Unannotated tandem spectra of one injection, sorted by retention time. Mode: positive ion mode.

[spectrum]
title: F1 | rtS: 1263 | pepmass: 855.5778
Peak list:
717.487;5, 855.577;1000

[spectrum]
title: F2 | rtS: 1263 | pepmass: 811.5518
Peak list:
811.551;1000, 812.045;14

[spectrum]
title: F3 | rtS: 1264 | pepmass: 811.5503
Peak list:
811.551;1000, 812.042;10

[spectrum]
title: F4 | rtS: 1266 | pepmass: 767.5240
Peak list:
195.002;9, 311.293;9, 703.493;15, 765.494;13, 767.525;1000

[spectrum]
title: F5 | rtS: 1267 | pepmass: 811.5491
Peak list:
747.518;36, 809.524;9, 811.551;1000

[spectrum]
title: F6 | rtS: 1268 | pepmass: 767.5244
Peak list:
195.001;6, 311.293;37, 312.297;6, 703.494;9, 765.495;21,
767.525;1000

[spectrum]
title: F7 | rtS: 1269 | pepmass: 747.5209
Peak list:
463.249;5, 745.502;14, 747.520;1000

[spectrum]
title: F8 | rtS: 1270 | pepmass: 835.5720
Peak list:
551.304;7, 833.555;17, 835.572;1000

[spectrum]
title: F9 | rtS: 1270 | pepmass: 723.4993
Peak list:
311.293;34, 312.298;10, 337.309;17, 723.500;1000

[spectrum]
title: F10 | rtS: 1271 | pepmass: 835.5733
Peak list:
551.302;11, 833.556;11, 835.573;1000

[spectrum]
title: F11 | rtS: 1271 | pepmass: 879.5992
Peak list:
595.328;12, 877.585;19, 879.599;1000

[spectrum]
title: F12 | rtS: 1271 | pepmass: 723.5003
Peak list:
311.294;16, 337.310;27, 723.499;1000

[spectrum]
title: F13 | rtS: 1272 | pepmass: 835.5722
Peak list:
551.302;11, 833.556;12, 835.572;1000

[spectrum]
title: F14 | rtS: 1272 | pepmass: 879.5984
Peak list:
595.327;13, 877.581;10, 879.598;1000

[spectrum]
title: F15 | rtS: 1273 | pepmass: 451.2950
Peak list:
282.279;38, 451.294;1000

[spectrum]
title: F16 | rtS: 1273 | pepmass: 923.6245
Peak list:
639.354;16, 717.484;7, 921.606;25, 923.623;1000

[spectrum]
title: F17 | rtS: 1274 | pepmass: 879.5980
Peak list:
595.328;12, 877.582;11, 879.598;1000

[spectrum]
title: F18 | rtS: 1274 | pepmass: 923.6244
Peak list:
639.354;12, 921.607;17, 923.624;1000

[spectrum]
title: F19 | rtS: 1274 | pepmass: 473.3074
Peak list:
472.299;15, 472.800;7, 473.307;1000, 473.342;15

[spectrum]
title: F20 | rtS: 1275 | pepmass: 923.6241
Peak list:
639.355;14, 921.609;23, 923.625;1000

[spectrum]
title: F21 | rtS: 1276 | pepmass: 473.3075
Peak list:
472.297;10, 473.307;1000, 473.343;9

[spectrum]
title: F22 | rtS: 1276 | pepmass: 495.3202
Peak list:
226.951;6, 495.320;1000

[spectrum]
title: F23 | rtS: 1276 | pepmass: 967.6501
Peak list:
683.379;18, 965.636;45, 967.650;1000

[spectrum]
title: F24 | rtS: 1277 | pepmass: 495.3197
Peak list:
311.294;9, 495.320;1000

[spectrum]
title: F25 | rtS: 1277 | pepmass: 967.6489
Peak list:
683.381;14, 684.385;7, 965.635;43, 967.650;1000

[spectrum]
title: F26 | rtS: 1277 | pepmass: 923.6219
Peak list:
639.352;15, 640.359;6, 717.486;8, 921.607;55, 923.624;1000

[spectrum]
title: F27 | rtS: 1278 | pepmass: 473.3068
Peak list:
311.294;8, 473.307;1000

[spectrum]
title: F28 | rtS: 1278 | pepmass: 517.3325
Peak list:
311.294;15, 312.299;5, 514.987;9, 515.322;6, 517.333;1000

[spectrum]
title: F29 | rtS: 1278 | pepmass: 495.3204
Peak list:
226.951;5, 311.294;14, 495.320;1000

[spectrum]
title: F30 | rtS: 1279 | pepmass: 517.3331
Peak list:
311.294;18, 514.985;8, 517.332;1000

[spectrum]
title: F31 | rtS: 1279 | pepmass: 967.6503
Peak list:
683.379;15, 684.381;6, 965.633;40, 967.651;1000

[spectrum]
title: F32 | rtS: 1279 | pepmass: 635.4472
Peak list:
226.951;139, 635.447;1000

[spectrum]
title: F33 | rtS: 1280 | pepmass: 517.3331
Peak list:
311.294;20, 312.298;5, 514.985;7, 517.332;1000

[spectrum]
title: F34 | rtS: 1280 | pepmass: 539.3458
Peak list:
265.962;6, 311.293;17, 539.345;1000

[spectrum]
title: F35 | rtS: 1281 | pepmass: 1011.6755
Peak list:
727.404;27, 1009.663;45, 1011.675;1000

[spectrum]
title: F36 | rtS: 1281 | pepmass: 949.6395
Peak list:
947.629;49, 949.641;1000

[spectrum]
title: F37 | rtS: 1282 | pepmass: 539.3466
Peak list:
311.294;23, 312.297;10, 539.347;1000

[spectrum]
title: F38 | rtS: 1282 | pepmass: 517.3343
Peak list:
311.294;17, 514.986;7, 515.322;7, 517.334;1000

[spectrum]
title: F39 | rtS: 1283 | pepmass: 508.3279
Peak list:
311.292;27, 508.329;1000

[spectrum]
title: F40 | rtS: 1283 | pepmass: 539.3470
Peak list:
311.294;23, 312.298;6, 539.347;1000

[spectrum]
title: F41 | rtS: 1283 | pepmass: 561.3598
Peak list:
268.301;13, 311.294;20, 312.297;9, 546.559;7, 561.360;1000

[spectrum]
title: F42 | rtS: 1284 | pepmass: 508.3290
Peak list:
467.348;15, 508.328;1000

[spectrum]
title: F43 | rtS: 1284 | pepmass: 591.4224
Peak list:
455.346;54, 561.358;206, 589.425;56, 591.420;1000

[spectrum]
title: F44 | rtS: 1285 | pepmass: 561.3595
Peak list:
268.299;12, 311.294;24, 312.298;9, 561.360;1000

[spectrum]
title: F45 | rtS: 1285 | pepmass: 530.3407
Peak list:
311.293;18, 530.341;1000

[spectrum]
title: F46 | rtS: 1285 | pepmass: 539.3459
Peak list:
90.976;14, 311.293;22, 539.347;1000

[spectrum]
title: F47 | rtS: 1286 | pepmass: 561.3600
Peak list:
268.299;14, 311.293;16, 312.297;7, 561.360;1000

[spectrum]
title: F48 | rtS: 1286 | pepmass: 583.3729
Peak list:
311.293;27, 312.298;9, 552.353;11, 583.372;1000

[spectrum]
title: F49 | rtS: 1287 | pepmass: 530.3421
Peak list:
529.328;104, 529.662;77, 529.994;30, 530.341;1000

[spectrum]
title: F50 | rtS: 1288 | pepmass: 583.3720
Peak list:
311.295;20, 312.298;6, 552.354;12, 552.859;6, 583.373;1000

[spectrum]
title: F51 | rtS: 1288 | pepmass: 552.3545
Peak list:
311.293;19, 529.329;22, 552.354;1000

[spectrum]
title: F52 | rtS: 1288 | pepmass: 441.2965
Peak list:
315.156;181, 441.296;1000

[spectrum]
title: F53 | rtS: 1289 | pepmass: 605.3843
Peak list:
90.977;33, 265.961;22, 311.293;28, 605.384;1000

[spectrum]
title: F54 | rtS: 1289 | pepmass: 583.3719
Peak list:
89.060;6, 311.295;20, 312.296;7, 552.351;6, 583.372;1000

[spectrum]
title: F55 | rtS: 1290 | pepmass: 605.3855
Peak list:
265.963;14, 311.293;23, 605.385;1000

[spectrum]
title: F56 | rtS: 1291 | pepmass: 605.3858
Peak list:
265.962;9, 311.294;20, 312.298;7, 574.367;12, 605.386;1000

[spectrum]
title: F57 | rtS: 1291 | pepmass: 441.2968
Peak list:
315.156;160, 441.296;1000

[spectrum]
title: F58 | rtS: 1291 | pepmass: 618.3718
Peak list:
583.372;157, 583.873;84, 584.375;29, 618.372;1000

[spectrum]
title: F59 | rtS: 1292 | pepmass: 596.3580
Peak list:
311.295;15, 596.359;1000

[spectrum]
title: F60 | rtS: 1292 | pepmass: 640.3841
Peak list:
205.100;25, 605.385;303, 605.887;213, 606.388;86, 606.889;24,
640.383;1000

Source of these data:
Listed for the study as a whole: Alphaproteobacteria, Gammaproteobacteria, Epsilonproteobacteria, Rubrobacteridae
Mass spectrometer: maXis
Material: bacterial cells
Method: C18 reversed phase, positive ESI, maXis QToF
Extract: acetone extract of biomass
Dataset: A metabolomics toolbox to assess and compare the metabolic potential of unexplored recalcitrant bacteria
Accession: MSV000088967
